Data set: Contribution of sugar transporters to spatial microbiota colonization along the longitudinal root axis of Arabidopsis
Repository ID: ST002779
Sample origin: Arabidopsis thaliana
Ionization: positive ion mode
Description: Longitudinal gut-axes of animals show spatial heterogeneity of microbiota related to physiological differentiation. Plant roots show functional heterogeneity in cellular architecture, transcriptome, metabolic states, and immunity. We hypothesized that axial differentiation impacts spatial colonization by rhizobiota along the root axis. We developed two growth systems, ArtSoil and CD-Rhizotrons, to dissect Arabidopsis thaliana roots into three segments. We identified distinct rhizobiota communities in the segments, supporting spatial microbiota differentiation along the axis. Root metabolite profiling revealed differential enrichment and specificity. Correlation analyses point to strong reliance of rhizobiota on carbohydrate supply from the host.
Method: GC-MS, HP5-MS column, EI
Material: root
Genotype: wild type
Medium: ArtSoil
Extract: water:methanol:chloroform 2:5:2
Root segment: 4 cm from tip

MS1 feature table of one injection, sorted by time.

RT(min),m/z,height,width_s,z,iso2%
18.99,133.013,5.9e3,3,-,-
18.99,331.150,4.7e3,2,-,-
18.99,220.092,3.8e3,2,-,-
18.99,172.113,2.6e4,2,1,-
18.99,84.080,1.9e4,2,1,-
18.99,204.096,1.8e4,2,-,-
18.99,169.066,1.4e4,2,1,-
18.99,129.069,1.3e4,2,-,-
18.99,243.117,1.2e4,2,1,-
18.99,191.088,1.1e4,2,1,11
18.99,271.113,1.0e4,2,1,-
18.99,319.153,9.7e3,2,1,18
18.99,189.074,9.5e3,2,1,-
18.99,129.035,9.0e3,2,-,-
18.99,103.055,7.6e3,2,-,-
18.99,117.035,6.8e3,2,1,-
18.99,205.100,6.7e3,2,-,-
18.99,200.107,5.6e3,2,-,-
18.99,305.135,5.2e3,2,-,-
18.99,157.066,5.1e3,3,-,-
18.99,229.104,4.8e3,2,-,-
18.99,331.152,4.8e3,2,-,-
18.99,100.073,4.8e3,2,-,-
18.99,133.045,4.7e3,3,-,-
18.99,289.147,4.2e3,2,1,-
18.99,143.053,4.1e3,2,-,-
18.99,220.096,4.1e3,2,-,-
18.99,184.076,4.0e3,2,-,-
18.99,82.065,5.2e3,2,-,-
19.01,149.052,1.4e4,2,-,-
19.01,295.098,1.9e4,2,1,19
19.01,415.031,1.5e4,2,1,27
19.01,400.980,1.3e4,2,1,27
19.01,326.967,1.1e4,2,-,-
19.01,369.115,9.1e3,2,1,23
19.01,577.116,8.6e3,2,1,43
19.01,324.984,8.2e3,2,1,-
19.01,265.021,6.3e3,2,-,-
19.01,399.000,5.5e3,2,-,-
19.01,460.948,5.3e3,2,-,-
19.01,474.997,4.6e3,2,-,-
19.01,489.049,3.8e3,2,-,-
19.01,327.966,3.2e3,2,-,-
19.01,359.058,3.1e3,2,1,-
19.01,225.041,3.0e3,2,-,-
19.01,266.998,1.3e4,2,1,20
19.01,279.066,4.1e3,2,-,-
19.01,339.035,3.8e3,2,-,-
19.01,534.965,3.6e3,2,1,-
19.01,458.967,3.2e3,2,1,-
19.02,78.034,5.7e3,20,-,-
19.16,361.162,5.5e3,2,-,-
19.17,331.151,4.2e3,2,-,-
19.17,205.099,3.1e3,5,-,-
19.17,191.088,3.4e3,8,-,-
19.17,218.103,3.2e3,3,-,-
19.18,204.096,9.4e3,4,-,-
19.22,217.084,9.6e3,1,-,-
19.22,371.292,7.2e3,2,1,-
19.22,450.202,3.5e3,2,1,25
19.29,341.013,3.2e3,15,-,-
19.34,217.085,8.3e3,4,-,-
19.34,361.154,6.6e3,2,1,-
19.35,341.005,3.1e3,2,-,-
19.35,254.104,3.0e3,2,-,-
19.40,221.080,9.2e3,2,1,15
19.41,295.096,5.4e3,2,1,18
19.41,369.114,4.0e3,2,1,25
19.47,117.034,1.5e4,2,1,-
19.47,397.340,7.5e3,1,1,8
19.47,129.034,7.2e3,2,1,-
19.47,217.086,7.2e3,5,-,-
19.47,204.095,5.2e3,5,-,-
19.54,78.032,5.0e3,14,-,-
19.61,217.081,6.3e3,3,-,-
19.64,217.085,6.1e3,1,-,-
19.66,208.028,3.6e3,23,-,-
19.68,217.084,5.5e3,2,-,-
19.69,217.082,6.1e3,3,-,-
19.72,217.085,5.8e3,1,-,-
19.74,465.308,3.0e3,2,1,-
19.78,208.029,3.7e3,9,-,-
19.84,202.087,1.8e4,2,-,-
19.84,443.185,7.2e3,2,-,-
19.84,344.151,5.7e3,2,-,-
19.84,228.123,3.0e4,2,-,-
19.84,256.089,3.0e4,2,-,-
19.84,91.055,2.8e4,2,1,-
19.84,76.029,2.7e4,2,-,-
19.84,275.109,2.7e4,2,1,-
19.84,116.027,2.7e4,2,-,-
19.84,72.038,2.6e4,2,-,-
19.84,101.004,2.6e4,2,-,-
19.84,265.104,2.5e4,2,-,-
19.84,367.158,2.5e4,2,-,-
19.84,140.061,2.4e4,2,-,-
19.84,360.153,2.3e4,2,-,-
19.84,377.157,2.3e4,2,-,-
19.84,99.025,2.3e4,2,-,-
19.84,279.121,2.2e4,1,-,-
